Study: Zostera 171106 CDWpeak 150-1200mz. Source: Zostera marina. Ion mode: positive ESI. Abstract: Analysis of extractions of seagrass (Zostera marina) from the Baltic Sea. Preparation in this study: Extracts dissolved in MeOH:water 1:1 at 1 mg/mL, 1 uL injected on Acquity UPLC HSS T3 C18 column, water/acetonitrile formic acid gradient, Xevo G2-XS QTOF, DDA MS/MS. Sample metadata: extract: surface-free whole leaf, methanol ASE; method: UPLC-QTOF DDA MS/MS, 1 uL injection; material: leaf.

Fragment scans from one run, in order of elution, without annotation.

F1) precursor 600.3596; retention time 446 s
productMz: [157.0989, 163.1158, 165.0905, 203.1482, 207.1397, 211.1435, 221.1535, 222.1562, 247.1663, 247.1779, 287.2002, 287.2097, 311.1339, 365.2400, 427.2769, 427.2964, 507.3519, 508.3451]
I: [141, 86, 355, 172, 79, 69, 1000, 227, 58, 95, 197, 83, 183, 80, 74, 59, 161, 84]

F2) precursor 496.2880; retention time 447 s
productMz: [184.0725, 185.0760, 313.2699, 313.2825, 478.3299, 479.3313]
I: [1000, 43, 20, 14, 162, 21]

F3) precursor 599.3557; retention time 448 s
productMz: [155.0856, 159.1206, 161.0976, 161.1303, 165.0884, 171.1089, 183.1181, 189.1252, 207.1421, 221.1535, 222.1553, 247.1683, 263.1916, 287.2029, 311.1268, 313.2104, 391.2545, 427.2981]
I: [89, 86, 71, 92, 519, 67, 83, 64, 72, 1000, 128, 291, 64, 109, 115, 105, 87, 141]

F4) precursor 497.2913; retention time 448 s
productMz: [184.0723, 185.0757, 313.2751, 419.2568, 478.3298, 479.3352]
I: [1000, 47, 29, 15, 129, 42]

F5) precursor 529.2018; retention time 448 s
productMz: [157.0901, 176.9903, 195.0009, 195.0101, 203.1805, 269.0247, 269.0403, 309.1801, 335.2516, 335.2641, 341.1962, 375.2548, 437.1969, 437.2143, 447.1406, 447.3994, 465.4876, 511.2497]
I: [107, 478, 1000, 565, 121, 135, 292, 117, 267, 334, 124, 110, 329, 445, 305, 130, 117, 274]

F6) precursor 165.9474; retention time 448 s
productMz: [149.9885]
I: [1000]

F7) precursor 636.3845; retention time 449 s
productMz: [153.0744, 183.1436, 191.1530, 219.0696, 225.1478, 226.0648, 241.1981, 310.3149, 311.3235, 327.0952, 330.0098, 351.0433, 376.0267, 464.2531, 467.4045, 489.2319, 553.0351, 636.3782]
I: [539, 754, 969, 754, 554, 662, 554, 723, 523, 600, 477, 492, 677, 539, 569, 1000, 600, 834]

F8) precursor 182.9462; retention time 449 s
productMz: [150.0825, 151.0674, 157.1036, 159.1215, 164.1187, 167.0614, 167.0865]
I: [250, 250, 690, 410, 460, 380, 1000]

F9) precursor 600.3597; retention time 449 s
productMz: [159.1172, 163.1124, 165.0890, 166.0920, 171.1182, 175.1469, 181.1203, 203.1407, 221.1535, 222.1499, 222.1637, 223.1472, 247.1663, 287.1968, 287.2102, 299.1980, 313.2178, 427.2874]
I: [67, 69, 368, 63, 55, 73, 148, 150, 1000, 78, 155, 86, 170, 89, 72, 129, 66, 69]

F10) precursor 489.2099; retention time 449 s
productMz: [232.0831, 243.2065, 244.2147, 261.2219, 311.1212, 332.7841, 335.2551, 335.2639, 336.2670, 366.1089, 367.0955, 367.1104, 407.1364, 408.1191, 408.1374, 409.1350, 410.1316, 449.1423]
I: [64, 71, 81, 155, 59, 77, 61, 165, 58, 281, 75, 100, 297, 237, 163, 83, 1000, 75]

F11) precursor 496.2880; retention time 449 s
productMz: [184.0723, 185.0766, 258.1103, 313.2742, 478.3300, 479.3359]
I: [1000, 38, 14, 24, 142, 32]

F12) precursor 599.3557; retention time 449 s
productMz: [151.0759, 157.1021, 163.1104, 165.0897, 181.1226, 183.1188, 203.1459, 211.1405, 221.1543, 222.1608, 247.1747, 287.2059, 299.2033, 313.2155, 339.2371, 391.2619, 413.2743, 427.2860]
I: [59, 58, 45, 341, 63, 94, 133, 49, 1000, 170, 177, 115, 73, 108, 45, 79, 59, 77]

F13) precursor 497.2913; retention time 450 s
productMz: [184.0726, 185.0753, 185.0862, 186.0786, 258.1057, 313.2794, 419.2560, 478.3338, 479.3367, 480.3415]
I: [1000, 45, 10, 11, 14, 10, 17, 139, 51, 11]

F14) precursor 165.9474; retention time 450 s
productMz: [150.0659, 155.9755]
I: [794, 1000]

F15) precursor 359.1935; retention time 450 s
productMz: [211.9662, 278.1255, 318.2359, 318.2459, 321.1868]
I: [653, 293, 662, 1000, 613]

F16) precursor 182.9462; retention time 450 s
productMz: [151.0743, 156.0853, 157.1037, 159.1151, 164.0432, 165.0350, 166.1365, 167.0802, 167.1465, 168.0704, 168.0891]
I: [1000, 651, 503, 689, 744, 819, 447, 614, 484, 484, 503]

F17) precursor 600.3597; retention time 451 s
productMz: [157.1021, 159.1201, 163.1151, 165.0909, 166.0959, 171.1162, 181.1236, 203.1439, 211.1502, 221.1547, 222.1560, 223.1563, 247.1584, 247.1725, 287.2003, 391.2688, 427.2837, 519.3511]
I: [88, 35, 37, 427, 35, 33, 41, 121, 44, 1000, 121, 47, 56, 104, 67, 57, 78, 34]

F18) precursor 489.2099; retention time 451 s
productMz: [243.2089, 283.2670, 302.7277, 330.1947, 366.0992, 366.1120, 367.0902, 367.1068, 368.1142, 369.1017, 369.1134, 407.1251, 408.1265, 408.1425, 409.1359, 410.1316, 411.1349, 473.2316]
I: [50, 66, 67, 70, 54, 81, 98, 126, 71, 156, 57, 110, 386, 138, 51, 1000, 293, 105]

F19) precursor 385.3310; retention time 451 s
productMz: [324.3264, 325.3296, 326.3356]
I: [1000, 169, 11]

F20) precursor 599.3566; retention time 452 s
productMz: [151.0782, 163.1147, 165.0881, 165.0960, 191.1084, 203.1421, 221.1534, 222.1540, 222.1655, 247.1590, 247.1727, 287.1934, 287.2102, 311.2148, 313.2162, 391.2636, 419.2937, 427.2841]
I: [65, 93, 328, 264, 64, 293, 1000, 127, 117, 130, 194, 82, 66, 109, 63, 123, 62, 61]

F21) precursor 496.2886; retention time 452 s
productMz: [184.0735, 185.0684, 236.1490, 295.2101, 313.2732, 320.2948, 321.3032, 356.2808, 392.2551, 394.2566, 414.1200, 414.1360, 415.1335, 418.1205, 419.2653, 478.3318, 479.3335, 480.3665]
I: [1000, 32, 32, 34, 46, 164, 72, 43, 46, 69, 50, 45, 22, 31, 31, 133, 52, 58]

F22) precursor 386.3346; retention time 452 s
productMz: [324.3260, 325.3300, 326.3375]
I: [1000, 229, 25]

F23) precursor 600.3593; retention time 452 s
productMz: [151.0809, 161.1425, 163.1064, 165.0900, 165.0969, 171.1082, 181.1037, 203.1443, 203.1564, 221.1543, 222.1603, 247.1611, 247.1723, 312.1990, 313.2369, 365.2889, 391.2724, 427.2773]
I: [86, 121, 76, 176, 115, 85, 72, 110, 188, 1000, 369, 110, 114, 95, 67, 68, 141, 75]

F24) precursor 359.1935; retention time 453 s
productMz: [226.2132, 278.0836, 279.0879, 302.0833, 302.0946, 303.0923, 317.1073, 318.1095, 318.2491, 319.1066, 319.2252]
I: [39, 49, 27, 101, 35, 47, 1000, 319, 38, 180, 29]

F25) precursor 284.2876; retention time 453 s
productMz: [158.1113, 240.2397, 243.1354, 243.8832, 244.1383]
I: [27, 28, 1000, 34, 152]

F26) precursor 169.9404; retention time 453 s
productMz: [149.9698, 150.9880, 152.0169, 153.0332, 155.0865, 155.9729, 156.9720, 157.1093, 158.0945, 159.1095]
I: [197, 150, 165, 181, 158, 1000, 323, 536, 181, 402]

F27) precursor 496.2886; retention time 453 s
productMz: [184.0722, 320.2929, 320.3054, 321.2942, 321.3072, 356.2606, 356.2763, 372.0728, 373.0850, 392.2341, 392.2533, 393.2438, 393.2577, 394.2470, 395.2505, 396.2477, 413.1360, 478.3252]
I: [417, 1000, 386, 166, 114, 45, 106, 31, 33, 73, 233, 36, 62, 337, 43, 55, 74, 86]

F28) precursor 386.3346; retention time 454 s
productMz: [324.3264, 325.3307, 326.3322, 347.2236, 349.1969, 368.3943]
I: [1000, 281, 27, 11, 14, 11]

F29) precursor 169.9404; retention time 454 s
productMz: [153.1280, 154.0680, 154.0838, 155.9663, 155.9824]
I: [508, 372, 406, 1000, 660]

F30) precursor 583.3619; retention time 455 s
productMz: [157.0977, 157.1054, 159.1152, 163.1094, 165.0901, 171.1177, 175.1485, 183.1139, 197.1351, 201.1673, 203.1412, 209.1324, 221.1521, 283.2116, 399.2982, 425.3066, 491.3533, 492.3542]
I: [61, 62, 61, 64, 213, 86, 125, 69, 86, 57, 89, 127, 328, 56, 59, 60, 1000, 261]

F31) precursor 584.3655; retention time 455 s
productMz: [157.0983, 165.0910, 171.1163, 173.1320, 175.1453, 183.1152, 187.1480, 197.1325, 203.1425, 207.1375, 209.1278, 221.1538, 287.2082, 399.2970, 425.3097, 491.3525, 492.3554, 492.3827]
I: [82, 246, 115, 108, 75, 116, 82, 80, 164, 66, 88, 408, 65, 58, 73, 1000, 428, 61]

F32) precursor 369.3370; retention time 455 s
productMz: [268.2552, 268.2648, 268.2748, 283.2618, 324.3266, 325.3293, 326.3335]
I: [25, 72, 21, 12, 1000, 158, 26]

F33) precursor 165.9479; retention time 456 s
productMz: [155.9784]
I: [1000]

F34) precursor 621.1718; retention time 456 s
productMz: [167.0966, 176.1491, 195.0871, 203.0046, 211.0910, 249.1331, 263.1333, 314.0996, 387.1241, 421.0357, 422.3454, 424.1600, 470.0651, 502.1990, 542.3762, 567.1292, 582.2353, 613.6229]
I: [463, 597, 492, 477, 448, 448, 552, 488, 567, 612, 1000, 597, 463, 463, 582, 776, 507, 791]

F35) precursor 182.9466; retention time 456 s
productMz: [151.0714, 156.0647, 158.1099, 164.1144, 166.0744, 167.1314, 181.1021]
I: [1000, 362, 362, 623, 391, 333, 870]

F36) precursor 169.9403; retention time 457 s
productMz: [150.9905, 151.0307, 152.0299, 152.8839, 155.9747, 159.1579]
I: [558, 442, 1000, 535, 442, 698]

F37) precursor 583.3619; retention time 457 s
productMz: [151.0754, 157.1006, 159.1158, 165.0902, 175.1448, 183.1223, 195.1181, 197.1329, 199.1462, 203.1447, 209.1329, 211.1462, 221.1543, 223.1492, 385.2803, 425.3140, 491.3536, 492.3564]
I: [61, 79, 116, 115, 89, 70, 54, 58, 52, 145, 83, 87, 275, 63, 54, 55, 1000, 303]

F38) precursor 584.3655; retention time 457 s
productMz: [157.1009, 159.1145, 165.0906, 175.1488, 183.1146, 185.1342, 203.1430, 209.1355, 221.1493, 221.1584, 283.2063, 287.2024, 364.2459, 425.3062, 491.3564, 492.3504, 492.3679, 493.3551]
I: [104, 218, 181, 103, 117, 88, 101, 114, 186, 253, 86, 115, 87, 113, 1000, 226, 212, 102]

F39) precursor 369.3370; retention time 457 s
productMz: [243.2161, 268.2632, 269.2663, 283.2614, 324.3269, 325.3294]
I: [14, 77, 14, 18, 1000, 176]

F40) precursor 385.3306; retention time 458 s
productMz: [177.1155, 259.2044, 261.8765, 305.1076, 316.9072, 321.3402, 324.3271, 325.3228, 325.3378, 343.1306, 368.3824, 368.4052]
I: [13, 14, 10, 14, 12, 10, 1000, 103, 100, 14, 22, 35]

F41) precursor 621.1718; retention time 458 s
productMz: [184.9056, 213.1242, 225.1349, 313.1001, 332.0605, 343.1437, 352.3314, 353.1798, 380.6525, 385.1737, 418.2421, 453.2643, 477.3354, 478.9764, 482.0409, 511.1396, 519.3728, 596.0893]
I: [610, 763, 763, 491, 559, 458, 814, 729, 864, 559, 1000, 542, 491, 814, 779, 491, 498, 644]

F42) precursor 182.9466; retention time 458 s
productMz: [151.0659, 151.9007, 153.9556, 157.1093, 159.1146, 163.0404, 165.0921]
I: [488, 634, 488, 634, 561, 512, 1000]

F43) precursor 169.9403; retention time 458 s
productMz: [151.0324, 153.1286, 153.9851, 155.0854, 155.9697, 155.9749, 156.0090, 159.1015, 168.0871]
I: [194, 248, 280, 420, 452, 1000, 215, 280, 442]

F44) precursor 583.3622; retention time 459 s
productMz: [159.1171, 165.0931, 171.1228, 173.1376, 175.1493, 187.1500, 209.1331, 221.1549, 223.1497, 229.1479, 229.1599, 273.1695, 299.1992, 347.2505, 426.3206, 491.3539, 492.3600, 492.3812]
I: [142, 182, 104, 148, 153, 127, 83, 471, 81, 83, 124, 72, 89, 79, 83, 1000, 403, 79]

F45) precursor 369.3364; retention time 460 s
productMz: [215.1964, 257.2300, 259.2517, 268.2518, 268.2613, 268.2721, 269.2701, 283.2625, 311.2998, 324.3258, 325.3294, 326.3307, 331.1917, 332.1331, 352.4002, 355.0662, 365.4164, 369.3328]
I: [18, 23, 12, 32, 97, 54, 15, 18, 19, 1000, 177, 17, 17, 14, 12, 16, 17, 26]

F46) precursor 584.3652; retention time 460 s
productMz: [159.1218, 165.0873, 173.1314, 175.1487, 183.1146, 185.1338, 197.1334, 203.1455, 209.1351, 221.1485, 221.1606, 225.1623, 265.1933, 359.2489, 491.3394, 491.3540, 491.3762, 492.3569]
I: [158, 384, 322, 220, 247, 174, 216, 226, 143, 307, 384, 153, 149, 193, 403, 1000, 151, 657]

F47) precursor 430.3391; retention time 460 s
productMz: [310.2873, 311.2939, 312.2973, 313.2999]
I: [13, 1000, 136, 15]

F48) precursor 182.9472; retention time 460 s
productMz: [151.0756, 161.1184, 164.0686, 164.8174, 167.0864, 169.0992, 170.1152]
I: [560, 1000, 440, 980, 440, 880, 660]

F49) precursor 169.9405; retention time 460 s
productMz: [149.9668, 151.0348, 153.0371, 154.0788, 154.9928, 155.9748, 167.1640]
I: [239, 295, 852, 250, 216, 1000, 273]

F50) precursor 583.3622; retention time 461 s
productMz: [157.1038, 165.0901, 173.1315, 183.1195, 185.1321, 197.1309, 209.1301, 211.1535, 221.1500, 221.1629, 223.1489, 225.1672, 235.1526, 237.1664, 263.1804, 265.2024, 491.3492, 492.3640]
I: [298, 254, 237, 240, 172, 244, 297, 208, 562, 396, 225, 163, 238, 170, 216, 181, 1000, 332]

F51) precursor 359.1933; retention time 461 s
productMz: [285.8774, 340.3418, 340.3630]
I: [411, 455, 1000]

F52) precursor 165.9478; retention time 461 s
productMz: [165.0690, 165.0897, 165.1265, 165.9823, 166.0748, 166.1233]
I: [150, 11, 20, 1000, 47, 12]

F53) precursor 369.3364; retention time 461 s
productMz: [152.9386, 159.1155, 175.1476, 237.2275, 254.0742, 258.9336, 268.2658, 269.2637, 270.2145, 323.1665, 324.3250, 325.3242, 325.3388, 326.1861, 333.2798, 335.2483, 354.3623, 355.3958]
I: [21, 21, 25, 21, 25, 26, 214, 33, 23, 22, 1000, 140, 70, 24, 29, 29, 25, 28]

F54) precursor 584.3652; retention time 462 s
productMz: [165.0925, 171.1187, 173.1325, 175.1458, 183.1156, 187.1503, 195.1185, 197.1310, 209.1347, 211.1484, 221.1510, 222.1545, 235.1488, 236.1556, 259.1634, 491.3554, 492.3548, 565.4088]
I: [438, 216, 678, 210, 325, 209, 280, 219, 241, 184, 561, 205, 189, 194, 215, 1000, 486, 211]

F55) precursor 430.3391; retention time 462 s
productMz: [311.2946, 312.2974, 313.3020]
I: [1000, 198, 11]

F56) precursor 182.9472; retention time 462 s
productMz: [182.0092, 182.0160, 182.0951, 182.1088, 182.1195, 182.1533, 182.1699, 182.1826, 182.1909, 182.9847, 183.0706, 183.0926, 183.1047, 183.1172, 183.1383, 183.1770, 183.1914]
I: [519, 1000, 152, 210, 366, 125, 125, 576, 621, 625, 229, 410, 323, 618, 120, 125, 332]

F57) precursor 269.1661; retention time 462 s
productMz: [159.1218, 161.0951, 162.0940, 181.0073, 186.0452, 215.0976, 228.0297, 228.2271, 230.2472, 231.9952, 244.2365, 255.2117, 269.1698]
I: [242, 255, 268, 255, 307, 693, 248, 1000, 248, 340, 307, 301, 438]

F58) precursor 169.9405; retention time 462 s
productMz: [150.9860, 155.9691, 156.9024, 156.9742, 157.0915, 158.0971, 163.2120]
I: [499, 435, 435, 435, 543, 1000, 522]

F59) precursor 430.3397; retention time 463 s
productMz: [311.2943, 312.2977, 313.3008]
I: [1000, 215, 18]

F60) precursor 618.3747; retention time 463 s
productMz: [157.1018, 160.0872, 161.0968, 167.1051, 171.1176, 183.1170, 185.1303, 197.1315, 207.1349, 209.1335, 211.1490, 221.1572, 223.1485, 225.1509, 233.1503, 233.1633, 255.1745, 263.1774]
I: [413, 282, 355, 606, 444, 425, 427, 669, 339, 629, 319, 380, 416, 333, 782, 456, 1000, 245]
